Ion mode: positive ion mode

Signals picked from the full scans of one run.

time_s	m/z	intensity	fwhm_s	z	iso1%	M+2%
350	719.218	1.8e1	5	-	-	-
350	102.014	7.1e0	11	-	-	-
350	112.021	2.2e1	5	-	-	-
350	112.964	1.2e1	4	-	-	-
351	149.959	1.0e1	10	-	-	-
351	139.988	1.1e1	5	-	-	-
352	111.984	1.4e1	4	-	-	-
352	159.965	1.2e1	6	-	-	-
352	1548.297	1.0e1	3	-	-	-
352	155.978	4.1e0	3	-	-	-
353	121.029	1.6e1	4	-	-	-
353	130.010	1.0e1	4	-	-	-
353	237.961	3.4e1	3	-	-	-
354	233.987	9.0e0	3	-	-	-
355	182.996	8.4e0	7	-	-	-
355	340.133	1.1e1	4	-	-	-
355	102.097	6.1e0	5	-	-	-
356	112.964	9.1e0	6	-	-	-
357	983.165	6.1e0	3	-	-	-
357	110.018	1.5e1	5	-	-	-
357	236.946	7.1e0	8	-	-	-
357	1467.140	6.1e0	3	-	-	-
358	687.212	1.9e1	6	-	-	-
359	158.003	2.0e1	4	-	-	-
360	1464.558	9.1e0	5	-	-	-
361	154.996	2.0e1	4	-	-	-
362	112.017	2.7e1	8	-	-	-
362	130.012	1.0e1	4	-	-	-
362	111.522	1.0e1	6	-	-	-
362	139.996	5.1e0	4	-	-	-
363	775.229	1.4e1	5	-	-	-
364	100.510	1.7e1	17	-	-	-
364	241.892	7.1e0	4	-	-	-
364	761.201	1.0e1	5	-	-	-
366	112.015	2.4e1	4	-	-	-
367	114.976	1.4e1	4	-	-	-
367	159.971	1.1e1	4	-	-	-
367	629.144	1.1e1	3	-	-	-
368	112.019	2.6e1	5	-	-	-
368	115.970	1.4e1	4	-	-	-
368	145.933	1.3e1	3	-	-	-
370	145.961	4.8e0	4	-	-	-
370	258.890	1.4e1	4	-	-	-
371	149.958	7.1e0	4	-	-	-
371	111.520	5.1e0	5	-	-	-
371	158.007	1.5e1	9	-	-	-
372	100.507	1.5e1	3	-	-	-
372	139.984	1.0e1	4	-	-	-
372	171.992	1.1e1	5	-	-	-
372	177.066	6.1e0	3	-	-	-
372	939.248	4.1e0	4	-	-	-
372	102.133	3.0e0	2	-	-	-
373	145.935	1.6e1	4	-	-	-
373	156.968	1.1e1	7	-	-	-
373	102.509	5.1e0	5	-	-	-
373	801.210	5.1e0	5	-	-	-
373	131.974	3.1e0	6	-	-	-
373	143.967	1.0e1	6	-	-	-
373	643.160	7.1e0	4	-	-	-
373	184.992	5.1e0	5	-	-	-
374	111.986	2.2e1	14	-	-	-
374	982.971	5.1e0	4	-	-	-
374	110.022	1.8e1	6	-	-	-
374	130.006	7.9e0	3	-	-	-
374	479.145	4.1e0	4	-	-	-
375	141.959	3.5e1	4	-	-	-
375	689.219	2.5e1	5	-	-	-
375	112.514	4.1e0	6	-	-	-
376	115.966	1.3e1	9	-	-	-
376	126.960	8.2e0	5	-	-	-
377	102.036	4.3e0	6	-	-	-
377	559.166	3.0e0	5	-	-	-
378	110.022	1.7e1	4	-	-	-
378	301.260	1.0e1	5	-	-	-
378	149.033	6.1e0	4	-	-	-
378	102.026	6.1e0	4	-	-	-
378	179.149	1.8e1	3	-	-	-
378	154.994	1.5e1	3	-	-	-
379	100.513	1.3e1	7	-	-	-
379	145.929	1.9e1	3	-	-	-
379	102.091	7.1e0	6	-	-	-
379	113.022	4.1e0	4	-	-	-
381	201.002	7.1e0	5	-	-	-
381	186.959	3.7e1	3	-	-	-
381	111.520	7.1e0	10	-	-	-
381	463.324	4.2e0	5	-	-	-
382	156.971	1.4e1	4	-	-	-
382	241.884	1.3e1	2	-	-	-
382	100.509	1.1e1	3	-	-	-
382	149.956	6.1e0	7	-	-	-
382	101.014	3.0e0	4	-	-	-
382	872.192	6.1e0	4	-	-	-
383	177.061	3.0e1	5	-	-	-
383	760.237	1.9e1	3	-	-	-
383	158.007	1.7e1	3	-	-	-
383	858.289	1.4e1	3	-	-	-
383	871.210	1.1e1	2	-	-	-
383	657.081	5.1e0	3	-	-	-
384	1580.464	1.8e1	3	-	-	-
384	879.171	1.3e1	3	-	-	-
